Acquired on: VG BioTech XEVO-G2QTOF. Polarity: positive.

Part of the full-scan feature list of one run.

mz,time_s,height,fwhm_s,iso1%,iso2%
154.989,733,1.6e2,14,-,-
189.964,733,1.4e2,12,-,-
494.800,733,1.4e2,6,-,-
142.960,733,1.4e2,16,-,-
102.075,733,1.2e2,12,-,-
187.126,733,1.9e2,7,-,-
112.519,733,1.1e2,11,-,-
186.974,733,1.0e2,4,-,-
90.510,733,1.0e2,6,-,-
367.183,734,2.0e2,8,-,-
240.162,734,2.0e2,5,-,-
129.069,734,1.1e2,6,-,-
181.990,735,2.4e2,6,-,-
337.215,735,1.4e2,3,-,-
231.096,735,1.7e2,6,-,-
191.959,735,1.2e2,8,-,-
98.511,737,3.6e2,8,-,-
200.999,737,2.6e2,6,-,-
170.098,737,2.1e2,10,-,-
139.986,737,1.8e2,8,-,-
363.151,737,1.3e2,10,-,-
136.023,738,2.1e2,6,-,-
223.987,738,2.1e2,8,-,-
494.816,738,1.6e2,15,-,-
349.177,739,3.3e2,5,-,-
363.155,739,1.9e2,8,-,-
226.183,739,1.7e2,6,-,-
353.211,739,1.7e2,8,-,-
275.122,739,1.6e2,14,-,-
154.993,739,1.5e2,9,-,-
88.508,739,1.2e2,8,-,-
102.090,739,1.1e2,8,-,-
233.082,740,1.4e2,12,-,-
565.165,740,1.3e2,4,-,-
149.026,740,1.2e2,12,-,-
236.966,740,2.6e2,10,-,-
130.156,740,2.0e2,6,-,-
236.962,741,3.6e2,20,-,-
391.284,741,1.2e2,9,-,-
235.185,742,1.7e2,8,-,-
170.093,742,1.4e2,9,-,-
275.130,742,1.4e2,9,-,-
202.179,742,2.2e2,11,-,-
349.181,743,2.6e2,7,-,-
223.991,743,1.7e2,14,-,-
111.522,743,1.5e2,5,-,-
139.989,743,1.4e2,6,-,-
381.171,743,1.1e2,10,-,-
351.192,744,3.2e2,12,-,-
367.185,744,3.1e2,5,-,-
354.414,744,2.2e2,7,-,-
254.157,744,1.9e2,7,-,-
251.185,744,1.7e2,10,-,-
365.159,745,2.8e2,9,-,-
335.200,746,3.5e2,13,-,-
109.022,746,3.2e2,14,-,-
365.179,746,2.8e2,3,-,-
569.367,746,2.3e2,7,-,-
112.083,746,1.8e2,9,-,-
142.097,746,1.8e2,8,-,-
129.065,746,1.8e2,9,-,-
219.973,746,1.3e2,6,-,-
537.173,746,1.2e2,6,-,-
558.089,747,3.6e2,12,-,-
186.982,747,3.2e2,8,-,-
226.175,747,2.1e2,16,-,-
279.096,747,1.5e2,12,-,-
139.986,747,1.4e2,5,-,-
198.146,747,1.2e2,10,-,-
181.988,747,1.8e2,5,-,-
97.971,747,1.0e2,5,-,-
200.161,748,1.5e2,5,-,-
350.182,748,1.1e2,15,-,-
351.198,749,2.6e2,5,-,-
170.982,749,1.6e2,10,-,-
207.159,749,2.1e2,5,-,-
97.967,749,1.7e2,18,-,-
289.135,750,2.3e2,6,-,-
140.995,750,1.3e2,13,-,-
321.144,750,1.1e2,14,-,-
565.154,751,2.0e2,8,-,-
381.162,751,1.7e2,7,-,-
275.127,751,1.2e2,10,-,-
351.192,751,2.9e2,8,-,-
158.113,751,1.9e2,5,-,-
109.022,753,3.1e2,5,-,-
231.101,753,1.7e2,18,-,-
136.023,753,1.5e2,6,-,-
293.213,753,1.3e2,6,-,-
369.205,753,1.1e2,5,-,-
163.994,753,1.1e2,6,-,-
335.193,754,2.7e2,13,-,-
202.183,754,2.6e2,8,-,-
245.107,754,2.6e2,6,-,-
103.132,754,1.8e2,8,-,-
182.193,754,1.5e2,12,-,-
234.959,755,2.5e2,5,-,-
289.143,755,2.4e2,13,-,-
139.991,755,1.4e2,5,-,-
353.212,756,1.8e2,5,-,-
